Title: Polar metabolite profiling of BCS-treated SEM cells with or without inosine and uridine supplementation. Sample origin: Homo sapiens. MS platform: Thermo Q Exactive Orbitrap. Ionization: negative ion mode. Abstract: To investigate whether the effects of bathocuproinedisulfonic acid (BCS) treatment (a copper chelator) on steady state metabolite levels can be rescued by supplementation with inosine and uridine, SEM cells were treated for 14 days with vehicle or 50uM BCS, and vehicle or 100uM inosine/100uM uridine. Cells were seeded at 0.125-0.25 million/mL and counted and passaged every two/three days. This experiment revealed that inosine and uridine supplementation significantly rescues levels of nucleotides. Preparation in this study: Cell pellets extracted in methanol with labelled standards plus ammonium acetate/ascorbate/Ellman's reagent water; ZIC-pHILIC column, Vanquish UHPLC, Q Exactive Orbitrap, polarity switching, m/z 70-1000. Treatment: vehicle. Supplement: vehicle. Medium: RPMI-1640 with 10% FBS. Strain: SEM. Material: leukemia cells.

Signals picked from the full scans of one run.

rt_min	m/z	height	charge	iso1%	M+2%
7.74	161.010	2.8e6	-	-	-
7.74	144.969	2.6e6	-	-	-
7.74	174.965	2.1e6	-	-	-
7.76	165.041	1.9e8	1	6	1
7.76	195.052	8.7e6	1	9	-
7.76	175.017	4.4e6	-	-	-
7.76	321.046	2.2e6	1	15	-
7.76	175.015	1.9e6	-	-	-
7.78	226.997	4.2e7	1	7	33
7.78	191.021	4.1e7	1	6	1
7.78	177.030	8.9e6	-	-	-
7.78	208.986	7.7e6	1	9	28
7.78	338.077	4.6e6	-	-	-
7.78	309.063	4.1e6	-	-	-
7.78	364.057	3.1e6	-	-	-
7.78	174.963	2.0e6	-	-	-
7.78	235.046	1.8e6	-	-	-
7.80	339.074	1.7e7	1	11	28
7.80	143.000	1.4e7	1	6	-
7.80	215.033	7.4e6	-	-	-
7.80	217.030	2.5e6	-	-	-
7.80	98.967	1.9e6	-	-	-
7.80	336.062	1.8e6	-	-	-
7.82	175.019	4.1e6	-	-	-
7.84	226.013	2.0e6	-	-	-
7.86	349.058	6.9e6	1	13	-
7.86	96.970	5.1e6	-	-	-
7.86	339.057	3.7e6	-	-	-
7.88	265.056	6.6e6	1	10	-
7.88	168.013	2.5e6	-	-	-
7.93	135.031	7.5e6	-	-	-
7.97	435.078	4.0e6	1	18	8
7.99	124.009	2.2e6	-	-	-
8.03	145.063	1.8e7	1	6	-
8.03	249.025	3.9e6	1	14	-
8.03	347.043	1.8e6	-	-	-
8.05	375.037	1.0e7	1	13	3
8.05	245.030	6.7e6	1	8	-
8.05	393.048	2.5e6	-	-	-
8.07	368.055	2.5e6	-	-	-
8.09	87.009	2.0e7	-	-	-
8.12	359.042	4.0e7	1	14	-
8.12	358.046	1.1e7	-	-	-
8.12	175.012	4.9e6	-	-	-
8.12	119.036	2.8e6	-	-	-
8.12	86.000	2.4e6	-	-	-
8.14	175.017	3.5e7	-	-	-
8.14	124.009	2.7e7	1	3	4
8.14	175.015	1.6e7	-	-	-
8.14	175.086	1.4e7	-	-	-
8.14	174.962	1.0e7	-	-	-
8.16	87.009	2.9e7	1	6	-
8.16	300.039	1.5e7	1	9	-
8.18	101.025	4.5e6	-	-	-
8.20	175.030	2.2e8	1	5	-
8.20	175.032	1.5e8	1	7	-
8.20	175.018	6.6e7	-	-	-
8.20	175.034	5.2e7	1	21	-
8.20	71.014	5.4e6	-	-	-
8.20	86.001	3.4e6	-	-	-
8.20	169.993	2.3e6	-	-	-
8.24	175.086	1.7e7	-	-	-
8.24	174.962	1.1e7	-	-	-
8.24	174.018	1.0e7	-	-	-
8.24	113.026	8.4e6	-	-	-
8.24	178.033	6.0e6	-	-	-
8.26	211.002	3.1e6	-	-	-
8.26	253.002	2.4e6	-	-	-
8.28	213.982	4.4e6	-	-	-
8.32	175.026	5.8e9	1	7	1
8.32	115.005	1.3e8	1	5	-
8.32	394.965	8.9e7	1	16	8
8.32	87.009	3.8e7	-	-	-
8.32	306.985	7.8e6	-	-	-
8.32	353.061	5.9e6	-	-	-
8.32	257.981	5.8e6	-	-	-
8.32	391.032	5.3e6	-	-	-
8.32	570.998	4.4e6	-	-	-
8.32	375.002	2.8e6	-	-	-
8.32	131.036	2.3e6	-	-	-
8.34	373.039	1.1e7	-	-	-
8.34	86.001	3.4e6	-	-	-
8.35	174.966	1.2e7	1	13	-
8.35	175.012	8.1e6	-	-	-
8.35	393.013	1.8e6	-	-	-
8.37	175.088	1.6e7	1	9	-
8.37	175.054	2.8e6	-	-	-
8.39	174.999	3.9e6	-	-	-
8.39	395.064	2.5e6	-	-	-
8.41	351.057	1.7e8	1	14	-
8.41	71.014	6.8e6	-	-	-
8.41	112.989	4.7e6	-	-	-
8.41	175.005	3.6e6	-	-	-
8.41	176.021	3.3e6	-	-	-
8.43	175.057	2.0e6	-	-	-
8.45	99.009	5.2e6	-	-	-
8.47	175.019	4.3e7	-	-	-
8.47	157.015	2.0e6	-	-	-
8.49	146.047	4.0e7	-	-	-
8.49	534.121	2.4e7	1	22	-
